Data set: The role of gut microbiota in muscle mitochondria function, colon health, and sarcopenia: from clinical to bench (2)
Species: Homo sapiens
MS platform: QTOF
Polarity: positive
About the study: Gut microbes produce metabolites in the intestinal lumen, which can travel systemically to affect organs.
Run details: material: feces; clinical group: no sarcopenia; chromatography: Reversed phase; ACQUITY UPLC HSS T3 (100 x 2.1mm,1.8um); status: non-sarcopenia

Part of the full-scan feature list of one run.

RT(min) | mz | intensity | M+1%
3.18 | 215.1 | 4.1e2 | -
3.19 | 266.2 | 1.7e3 | 22
3.19 | 199.1 | 5.4e2 | -
3.19 | 455.2 | 4.7e2 | -
3.19 | 289.1 | 4.5e2 | -
3.19 | 307.2 | 4.2e2 | -
3.19 | 226.1 | 4.2e2 | -
3.19 | 84.1 | 3.4e2 | -
3.19 | 137.1 | 2.4e2 | -
3.20 | 234.1 | 9.4e2 | -
3.20 | 282.2 | 7.3e2 | -
3.20 | 169.1 | 3.5e2 | -
3.20 | 72.0 | 3.0e2 | -
3.20 | 91.0 | 2.3e2 | -
3.21 | 99.0 | 7.5e2 | -
3.21 | 81.1 | 4.8e2 | -
3.21 | 169.1 | 9.5e2 | -
3.21 | 326.2 | 8.2e2 | -
3.21 | 289.1 | 7.4e2 | -
3.21 | 339.1 | 3.8e2 | -
3.22 | 340.3 | 2.3e3 | 23
3.22 | 350.2 | 1.9e3 | 16
3.22 | 362.2 | 1.1e3 | -
3.22 | 145.1 | 3.9e2 | -
3.22 | 289.2 | 3.4e2 | -
3.23 | 300.2 | 7.0e2 | -
3.23 | 251.2 | 5.5e2 | -
3.23 | 335.2 | 4.9e2 | -
3.23 | 241.1 | 4.0e2 | -
3.23 | 238.1 | 3.6e2 | -
3.23 | 71.0 | 3.5e2 | -
3.23 | 324.2 | 3.2e2 | -
3.23 | 97.1 | 2.9e2 | -
3.24 | 453.2 | 1.5e3 | -
3.24 | 256.1 | 1.3e3 | -
3.24 | 415.3 | 1.1e3 | -
3.24 | 446.3 | 7.9e2 | -
3.24 | 451.2 | 7.4e2 | -
3.24 | 253.1 | 4.6e2 | -
3.25 | 145.1 | 1.5e3 | -
3.25 | 269.2 | 1.0e3 | -
3.25 | 256.2 | 8.1e2 | -
3.25 | 128.1 | 4.8e2 | -
3.25 | 257.1 | 4.2e2 | -
3.26 | 335.2 | 5.1e2 | -
3.26 | 172.1 | 5.0e2 | -
3.26 | 283.1 | 4.7e2 | -
3.26 | 113.1 | 4.2e2 | -
3.26 | 167.1 | 9.6e2 | -
3.26 | 409.1 | 8.4e2 | -
3.26 | 209.1 | 6.6e2 | -
3.26 | 182.1 | 5.1e2 | -
3.26 | 323.2 | 4.3e2 | -
3.26 | 81.1 | 4.0e2 | -
3.26 | 191.1 | 3.1e2 | -
3.27 | 258.2 | 4.8e2 | -
3.27 | 355.2 | 3.3e2 | -
3.27 | 79.1 | 2.8e2 | -
3.28 | 332.2 | 3.8e2 | -
3.28 | 263.1 | 3.0e2 | -
3.29 | 283.2 | 1.7e3 | -
3.31 | 273.1 | 3.5e2 | -
3.32 | 105.0 | 4.3e2 | -
3.33 | 71.0 | 3.0e2 | -
3.34 | 537.2 | 6.1e2 | -
3.34 | 243.2 | 4.1e2 | -
3.34 | 131.9 | 3.4e2 | -
3.34 | 160.0 | 3.2e2 | -
3.35 | 275.2 | 6.5e2 | -
3.35 | 499.2 | 4.5e2 | -
3.35 | 254.1 | 4.0e2 | -
3.35 | 225.1 | 3.5e2 | -
3.35 | 69.0 | 3.3e2 | -
3.35 | 130.2 | 2.9e2 | -
3.36 | 210.1 | 1.7e3 | -
3.36 | 110.1 | 6.3e2 | -
3.36 | 250.2 | 6.1e2 | -
3.36 | 71.0 | 3.2e2 | -
3.36 | 138.1 | 1.3e3 | -
3.37 | 342.2 | 1.7e3 | 27
3.37 | 279.2 | 1.1e3 | -
3.37 | 280.2 | 1.0e3 | -
3.37 | 175.0 | 4.2e2 | -
3.37 | 164.1 | 3.3e2 | -
3.38 | 497.2 | 1.5e3 | -
3.38 | 346.2 | 1.2e3 | -
3.38 | 347.1 | 1.2e3 | -
3.38 | 490.3 | 8.7e2 | -
3.38 | 347.2 | 5.6e2 | -
3.38 | 194.2 | 5.5e2 | -
3.38 | 81.1 | 4.2e2 | -
3.38 | 201.2 | 3.4e2 | -
3.39 | 255.1 | 1.5e3 | -
3.39 | 459.3 | 6.8e2 | -
3.39 | 333.2 | 5.5e2 | -
3.39 | 180.1 | 5.5e2 | -
3.39 | 251.1 | 4.4e2 | -
3.39 | 320.2 | 4.2e2 | -
3.39 | 329.1 | 4.0e2 | -
3.39 | 163.1 | 3.9e2 | -
